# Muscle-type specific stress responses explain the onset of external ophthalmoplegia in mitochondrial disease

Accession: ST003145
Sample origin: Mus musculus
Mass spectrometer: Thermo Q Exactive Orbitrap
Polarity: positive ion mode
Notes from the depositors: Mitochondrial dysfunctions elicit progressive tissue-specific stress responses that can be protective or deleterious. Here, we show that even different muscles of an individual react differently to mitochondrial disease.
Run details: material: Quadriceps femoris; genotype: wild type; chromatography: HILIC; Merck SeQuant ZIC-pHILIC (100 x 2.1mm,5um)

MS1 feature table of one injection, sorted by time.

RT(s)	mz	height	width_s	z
837	265.112	2.5e5	23	1
837	401.239	1.7e5	18	-
838	218.150	7.9e5	14	1
838	177.087	3.8e5	15	1
838	72.081	3.4e5	8	-
839	179.630	2.6e6	21	-
839	132.077	1.4e6	23	-
844	222.170	1.5e5	15	-
844	212.085	1.4e5	59	-
847	83.060	1.6e6	8	-
847	76.076	3.8e5	18	-
848	61.040	1.2e6	64	-
851	134.118	1.4e5	24	-
855	83.060	1.6e6	10	-
855	104.071	1.5e6	6	-
860	104.071	1.5e6	35	-
864	161.128	2.4e6	14	1
864	83.060	1.5e6	5	-
864	189.135	1.1e6	17	1
867	325.161	1.5e5	17	-
869	244.140	2.0e5	16	-
872	118.086	2.4e6	6	-
872	83.060	1.6e6	7	-
872	139.123	3.4e5	14	-
874	104.107	3.3e5	14	-
878	132.102	8.1e5	5	-
878	246.156	2.7e5	16	-
881	193.132	1.1e6	8	2
881	132.077	8.6e5	7	-
882	114.066	2.9e6	25	-
882	123.055	1.1e6	16	-
882	82.053	3.9e5	11	-
887	218.984	2.2e5	63	-
888	203.007	6.9e5	63	1
888	164.128	4.2e5	17	1
891	132.102	2.4e6	13	1
892	132.077	8.7e5	68	-
893	83.060	1.2e6	6	-
893	84.081	2.7e5	5	-
894	95.060	2.6e5	20	-
894	212.104	1.4e5	27	-
897	246.192	3.7e5	14	-
897	229.155	3.1e5	17	1
898	61.040	1.2e6	11	1
898	84.081	9.7e5	5	-
898	123.594	5.6e5	19	-
898	246.195	3.7e5	14	-
898	246.171	2.0e5	22	-
899	290.171	2.4e5	14	-
900	247.179	5.4e5	14	-
901	58.065	2.3e5	25	-
901	147.107	2.3e5	8	-
903	60.056	5.6e5	38	-
903	147.118	2.5e5	13	-
903	56.050	1.3e5	7	-
904	358.201	1.5e6	14	1
904	148.110	2.6e5	14	-
904	315.188	2.4e5	14	1
905	84.081	1.8e6	8	1
905	59.061	1.5e6	13	-
905	123.055	1.1e6	15	-
905	293.218	1.1e6	13	1
905	129.102	7.2e5	14	-
905	212.107	1.6e5	9	-
908	300.690	2.0e6	8	2
908	123.040	1.2e6	148	-
908	203.223	9.6e5	14	1
908	169.095	4.8e5	21	-
908	252.163	4.4e5	5	2
908	214.099	2.6e5	36	-
908	267.059	2.6e5	27	-
908	212.106	2.4e5	26	-
908	212.087	2.3e5	7	-
908	210.109	2.2e5	21	-
908	212.085	2.2e5	28	-
908	128.071	1.8e5	25	-
908	251.135	1.7e5	18	-
908	196.080	1.7e5	26	-
908	207.092	1.4e5	15	-
911	83.060	2.1e6	24	-
911	59.061	1.5e6	8	-
911	61.040	1.3e6	38	-
911	90.055	8.5e5	26	-
911	95.060	4.9e5	25	-
911	139.123	4.0e5	45	-
914	104.071	1.8e6	24	-
914	123.055	1.4e6	11	-
914	88.076	4.1e5	14	-
916	82.053	4.4e5	53	-
916	136.022	3.8e5	68	-
916	139.018	2.8e5	152	-
917	193.134	1.4e5	27	-
932	69.045	3.1e5	204	-
932	60.045	2.1e5	59	-
934	59.061	1.4e6	9	-
934	61.040	1.0e6	10	-
935	70.065	2.6e5	4	-
938	177.123	2.7e5	15	-
938	175.057	1.4e5	17	-
939	158.092	1.6e6	6	1
